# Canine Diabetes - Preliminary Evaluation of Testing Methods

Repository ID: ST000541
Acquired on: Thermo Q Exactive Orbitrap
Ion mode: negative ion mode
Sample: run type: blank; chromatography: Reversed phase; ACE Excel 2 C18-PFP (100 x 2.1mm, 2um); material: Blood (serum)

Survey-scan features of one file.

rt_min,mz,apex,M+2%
0.69,506.6527,3.1e5,-
0.69,541.6409,3.1e5,-
0.69,224.8649,3.0e5,-
0.69,715.5162,3.0e5,-
0.69,400.7379,2.5e5,-
0.69,536.6269,2.5e5,-
0.69,642.6033,2.4e5,-
0.69,723.5283,2.2e5,-
0.69,753.5106,2.2e5,-
0.69,980.3250,2.0e5,-
0.69,755.5232,1.9e5,-
0.69,576.6128,1.8e5,-
0.69,699.5666,1.8e5,-
0.69,277.8357,1.7e5,-
0.69,779.4848,1.6e5,-
0.69,915.3504,1.6e5,-
0.69,893.3882,1.3e5,-
0.70,739.4813,3.1e5,-
0.70,828.4155,3.0e5,-
0.70,920.3647,2.9e5,-
0.70,718.5143,2.8e5,-
0.70,870.4368,2.7e5,-
0.70,478.6682,2.5e5,-
0.70,546.6549,2.5e5,-
0.70,773.4686,2.4e5,-
0.70,775.4728,2.3e5,-
0.70,834.4291,2.2e5,-
0.70,978.3244,2.2e5,-
0.70,543.6370,1.8e5,-
0.70,534.6306,1.7e5,-
0.70,891.3848,1.6e5,-
0.70,829.4159,3.1e5,-
0.70,567.5998,3.0e5,-
0.70,801.4363,2.9e5,-
0.70,509.6415,2.8e5,-
0.70,342.7790,2.8e5,-
0.70,769.4551,2.7e5,-
0.70,602.5973,2.6e5,-
0.70,505.6534,2.6e5,-
0.70,918.3579,2.6e5,-
0.70,477.6695,2.4e5,-
0.70,479.6660,2.4e5,-
0.70,537.6244,2.4e5,-
0.70,692.5335,2.3e5,-
0.70,863.4074,1.9e5,-
0.70,771.4572,3.0e5,-
0.70,770.4556,2.7e5,-
0.70,859.3981,2.5e5,-
0.70,888.3720,2.3e5,-
0.70,538.6222,1.5e5,-
0.71,732.4693,2.8e5,-
0.71,703.4904,2.0e5,-
0.71,534.6050,1.8e5,-
0.71,586.5744,1.8e5,-
0.71,879.3637,1.8e5,-
0.71,820.4066,1.3e5,-
0.71,908.3412,3.1e5,-
0.71,762.4479,3.0e5,-
0.71,530.6133,2.8e5,-
0.71,672.5153,2.5e5,-
0.71,471.6560,2.2e5,-
0.71,848.3887,2.0e5,-
0.71,475.6488,2.0e5,-
0.71,392.7078,1.9e5,-
0.71,966.3007,1.9e5,-
0.71,941.3142,1.9e5,-
0.71,216.8333,1.4e5,-
0.71,221.0703,1.4e5,-
0.71,644.5342,1.4e5,-
0.71,148.8565,1.0e5,-
0.71,223.0674,3.9e4,-
0.71,284.8456,1.6e5,-
0.71,288.8403,3.6e4,-
0.72,286.8429,1.3e5,-
0.72,276.7892,9.4e4,-
0.72,344.8012,7.2e4,-
0.72,82.9527,6.6e4,-
0.72,134.8946,1.0e5,-
0.72,262.7837,4.3e4,-
0.73,257.8192,1.3e5,-
0.73,255.8219,1.1e5,-
0.73,148.9897,7.6e4,-
0.73,167.8535,6.7e4,-
0.73,172.8309,6.3e4,-
0.73,259.8160,4.7e4,-
0.73,186.8420,4.3e4,-
0.73,83.0245,2.6e5,-
0.73,155.8656,2.4e5,-
0.73,180.8600,2.1e5,-
0.73,178.8587,1.7e5,-
0.73,177.8598,1.6e5,-
0.73,148.8913,1.3e5,-
0.73,174.8607,1.2e5,-
0.73,179.8599,1.0e5,-
0.73,170.8334,8.2e4,-
0.73,157.8628,7.8e4,-
0.73,134.9177,7.4e4,-
0.73,182.8618,7.0e4,-
0.73,171.8468,6.8e4,-
0.73,189.9886,5.5e4,-
0.73,169.8340,5.2e4,-
0.73,166.8562,5.0e4,-
0.73,173.8429,4.6e4,-
0.73,142.9496,4.3e4,-
0.73,196.8543,4.0e4,-
0.73,182.8558,4.0e4,-
0.73,184.8448,4.0e4,-
0.73,190.8559,3.9e4,-
0.73,181.8571,3.9e4,-
0.73,184.8586,3.9e4,-
0.73,205.8394,2.4e5,-
0.73,207.8365,2.4e5,-
0.73,132.0302,2.1e5,-
0.73,132.8679,1.8e5,-
0.73,209.8337,9.3e4,-
0.73,179.8415,7.7e4,-
0.73,233.8003,7.1e4,-
0.73,178.9248,6.9e4,-
0.73,177.8447,6.5e4,-
0.73,125.8730,6.4e4,-
0.73,192.8981,6.4e4,-
0.73,194.8955,6.2e4,-
0.73,174.9641,5.5e4,-
0.73,194.8534,3.8e4,-
0.73,163.8465,3.4e4,-
0.73,116.0253,3.2e4,-
0.74,174.8396,2.2e5,-
0.74,134.8653,1.6e5,-
0.74,234.8010,8.7e4,-
0.74,136.8628,7.6e4,-
0.74,232.8003,7.6e4,-
0.74,220.8552,5.9e4,-
0.74,127.8700,5.1e4,-
0.74,206.8507,4.1e4,-
0.74,161.8496,3.6e4,-
0.74,178.8339,3.1e5,-
0.74,223.8486,2.8e5,29
0.74,172.8428,2.8e5,-
0.74,221.8517,2.5e5,-
0.74,215.0326,2.3e5,-
0.74,180.8309,1.1e5,-
0.74,230.8009,9.7e4,-
0.74,222.8523,8.6e4,-
0.74,217.0294,8.0e4,-
0.74,236.7983,7.8e4,-
0.74,231.8025,5.9e4,-
0.74,187.8609,5.3e4,-
0.74,209.8498,4.3e4,-
0.74,268.9016,4.2e4,-
0.74,235.7992,3.6e4,-
0.74,185.8750,3.3e4,-
0.74,238.7986,3.1e4,-
0.74,119.9470,7.5e4,-
0.74,173.9897,7.0e4,-
0.74,228.8034,5.8e4,-
0.74,252.7741,4.7e4,-
0.74,139.0011,3.6e4,-
0.75,141.9944,1.5e5,-
0.75,174.9862,1.3e5,-
0.75,87.0082,7.7e4,-
0.75,252.8435,6.4e4,-
0.75,113.9880,4.9e4,-
0.75,84.9757,4.6e4,-
0.75,246.8456,4.4e4,-
0.75,250.8429,4.3e4,-
0.75,648.8747,4.2e4,-
0.75,251.8439,3.7e4,-
0.75,248.8435,3.6e4,-
0.75,104.9858,3.3e4,-
0.75,257.7724,3.1e4,-
0.75,121.9440,3.1e4,-
0.75,114.9843,3.0e5,-
0.75,247.0047,2.3e5,-
0.75,172.0058,1.0e5,-
0.75,175.0090,8.9e4,-
0.75,255.7725,7.0e4,-
0.75,251.7737,5.8e4,-
0.75,229.8819,5.1e4,-
0.75,249.8446,5.0e4,-
0.75,104.0206,4.7e4,-
0.75,291.0121,4.2e4,-
0.75,254.7725,3.9e4,-
0.75,201.0055,2.8e5,-
0.75,246.0086,2.3e5,-
0.75,83.9748,9.5e4,-
0.75,245.0121,8.8e4,-
0.75,105.0169,7.7e4,-
0.75,253.7736,6.4e4,-
0.75,249.7747,6.0e4,-
0.75,290.0159,4.9e4,-
0.75,247.7776,3.5e4,-
0.76,200.8053,2.4e5,-
0.76,214.0140,6.5e4,-
0.76,233.0088,5.5e4,-
0.76,213.0179,4.6e4,-
0.76,131.0133,3.5e4,-
0.76,235.0052,3.4e4,-
0.76,243.7548,1.3e5,-
0.76,190.9985,1.2e5,-
0.76,239.7602,1.1e5,-
0.76,78.9183,1.0e5,-
0.76,190.0019,7.8e4,-
0.76,188.0062,7.7e4,-
0.76,232.0126,4.7e4,-
0.76,184.0059,3.8e4,-
0.76,121.0120,3.1e4,-
0.77,189.0019,1.6e5,-
0.77,80.9164,1.2e5,-
0.77,215.9954,8.6e4,-
0.77,245.7522,3.9e4,-
0.77,340.6832,3.8e4,-
0.77,131.9986,2.3e5,-
0.77,241.7576,1.9e5,-
0.77,206.7887,5.5e4,-
0.77,80.9946,4.6e4,-
0.77,180.8756,3.7e4,-
0.77,203.9830,9.7e4,-
0.77,146.0458,9.3e4,-
0.77,163.0055,8.6e4,-
0.77,98.9665,6.3e4,-
0.78,210.9720,4.5e4,-
0.78,158.8924,1.1e5,-
0.78,135.0299,5.3e4,-
0.78,174.0883,5.4e4,-
0.78,178.8783,3.9e4,-
0.79,144.8696,1.9e5,-
0.79,222.8857,9.6e4,-
0.79,174.9417,7.4e4,-
0.79,148.8636,6.5e4,-
0.79,266.8579,5.4e4,-
0.79,220.7977,4.5e4,-
0.79,134.9433,3.2e4,-
0.79,89.0766,3.2e4,-
0.79,226.8873,1.0e5,-
0.79,262.7836,8.8e4,-
0.79,272.8131,5.4e4,-
0.79,160.9898,4.1e4,-
0.79,340.8614,3.7e4,-
0.79,278.9799,3.4e4,-
0.79,262.8636,1.4e5,-
0.79,132.9207,1.1e5,-
0.79,316.8821,1.1e5,-
0.79,284.8457,1.1e5,-
0.79,377.0852,1.0e5,-
0.79,132.9461,9.6e4,-
0.79,126.9036,9.2e4,-
0.79,212.8565,9.1e4,-
0.79,214.8531,8.8e4,-
0.79,370.9007,8.0e4,-
0.79,536.8967,6.8e4,-
0.79,224.8824,6.5e4,-
0.79,212.8868,4.4e4,-
0.79,168.9488,3.9e4,-
0.79,218.8007,3.6e4,-
0.79,116.0253,3.3e4,-
0.79,425.9234,3.1e4,-
0.80,206.9019,2.5e5,-
0.80,76.9584,1.1e5,-
0.80,286.8425,1.1e5,-
0.80,168.9286,8.1e4,-
0.80,128.9006,6.7e4,-
0.80,278.8288,6.5e4,-
0.80,260.7868,4.9e4,-
0.80,208.8991,4.6e4,-
0.80,270.8155,4.2e4,-
0.80,358.9479,3.5e4,-
0.80,258.9235,3.0e5,-
0.80,264.8607,1.3e5,-
0.80,118.9517,1.1e5,-
0.80,198.8882,9.9e4,-
0.80,222.8676,6.4e4,-
0.80,280.9055,4.7e4,-
0.80,142.9496,4.3e4,-
0.80,89.0748,3.4e4,-
0.80,216.8509,3.3e4,-
0.80,180.8594,3.2e4,-
0.81,74.9613,2.7e5,-
0.81,424.9197,2.2e5,-
0.81,157.0365,2.1e5,-
0.81,84.0086,1.1e5,-
0.81,260.9203,1.1e5,-
0.81,130.9517,7.8e4,-
0.81,318.8791,6.7e4,-
0.81,338.8639,6.6e4,-
0.81,134.9177,6.4e4,-
0.81,280.8259,6.2e4,-
0.81,340.9371,6.2e4,-
0.81,214.9338,6.0e4,-
0.81,264.7806,5.7e4,-
0.81,166.9328,4.6e4,-
0.81,392.8828,3.7e4,-
0.81,120.9487,3.7e4,-
0.81,99.0196,3.5e4,-
0.81,126.9802,3.4e4,-
0.81,228.8841,7.2e4,-
0.81,184.9702,6.2e4,-
0.81,99.0084,3.6e4,-
0.81,230.9756,3.6e4,-
0.81,211.9811,3.5e4,-
0.81,446.9006,3.6e4,-
0.81,88.8995,3.6e4,-
0.81,213.8528,3.3e4,-
0.82,154.9281,1.4e5,-
0.82,128.9805,9.5e4,-
0.82,142.9098,5.7e4,-
0.82,230.8986,7.7e4,-
0.82,313.9459,6.2e4,-
0.82,84.9507,2.4e5,-
0.82,140.9127,8.5e4,-
0.82,149.0091,5.7e4,-
0.82,188.9068,3.5e4,-
0.83,152.9860,7.2e4,-
0.83,194.9313,6.3e4,-
0.83,210.9138,6.1e4,-
0.83,156.9249,4.4e4,-
0.83,122.9467,3.9e4,-
0.83,186.8918,3.7e4,-
0.83,205.8395,2.1e5,-
0.83,207.8365,1.7e5,-
0.83,114.0196,1.0e5,-
0.83,290.8610,4.5e4,-
0.83,179.8413,4.1e4,-
0.83,96.0087,3.8e4,-
0.83,97.0039,3.7e4,-
0.83,172.8677,6.4e4,-
0.83,208.9467,6.1e4,-
0.83,138.9648,5.3e4,-
0.83,274.8886,4.8e4,-
0.83,105.0190,4.6e4,-
0.83,231.9552,3.5e4,-
0.84,252.9067,1.0e5,-
0.84,170.8708,9.5e4,-
0.84,246.9704,5.8e4,-
0.84,530.8798,5.4e4,-
0.84,126.8810,4.1e4,-
0.84,254.9039,3.3e4,-
0.84,92.0066,1.9e5,-
0.84,131.0097,4.6e4,-
0.85,172.9701,7.1e4,-
0.86,489.0629,3.8e4,-
0.87,178.8840,2.5e5,29
0.87,100.9878,7.3e4,-
0.87,435.0440,6.9e4,-
0.87,437.0410,4.9e4,-
0.87,341.1084,1.8e5,-
0.87,166.9242,1.6e5,-
0.87,136.9323,9.5e4,-
0.87,445.0727,7.8e4,32
0.87,182.8963,4.0e4,-
0.87,115.0148,6.7e4,-
0.87,232.9145,6.2e4,-
0.87,455.1021,5.8e4,-
0.88,268.9525,5.2e4,-
0.88,208.9168,1.4e5,-
0.89,343.9943,7.6e4,-
0.89,133.9913,6.3e4,-
0.89,345.0012,3.2e4,-
0.89,136.9097,7.4e4,-
0.90,180.8995,1.2e5,-
0.90,100.9878,7.6e4,-
0.90,92.0250,6.0e4,-
0.90,89.0754,4.3e4,-
0.90,232.9743,1.5e5,-
0.90,257.8190,1.3e5,-
0.90,259.8158,5.2e4,-
0.90,169.0575,8.1e4,-
0.90,191.0397,6.8e4,-
0.90,210.9720,5.3e4,-
0.91,91.0586,2.0e5,-
0.91,201.0682,1.0e5,-
0.91,231.9781,4.3e4,-
0.91,117.0192,3.9e4,-
0.91,255.8220,1.3e5,-
0.91,149.0454,5.9e4,-
0.92,100.9878,8.7e4,-
0.93,132.0302,9.0e4,-
0.93,224.9627,6.0e4,-
0.93,328.9074,3.4e4,-
0.94,141.0305,3.1e4,-
0.95,88.8993,6.1e4,-
0.96,89.0766,5.3e4,-
0.97,92.0251,5.9e4,-
0.97,100.9458,1.4e5,-
0.99,215.0327,6.1e4,-
0.99,102.0195,4.8e4,-
1.00,92.0066,1.9e5,-
1.00,100.9879,9.6e4,-
1.00,246.9446,3.3e4,-
1.00,135.9709,7.5e4,-
1.02,92.0066,1.8e5,-
1.03,89.0109,1.7e5,-
1.04,100.9879,1.1e5,-
1.05,92.0066,2.0e5,-
1.05,144.0302,3.4e4,-
1.06,115.0035,3.7e4,-
1.07,89.0750,9.7e4,-
1.08,88.8991,8.2e4,-
1.08,124.9914,3.4e4,-
1.08,88.9012,6.3e4,-
1.08,157.9786,3.2e4,-
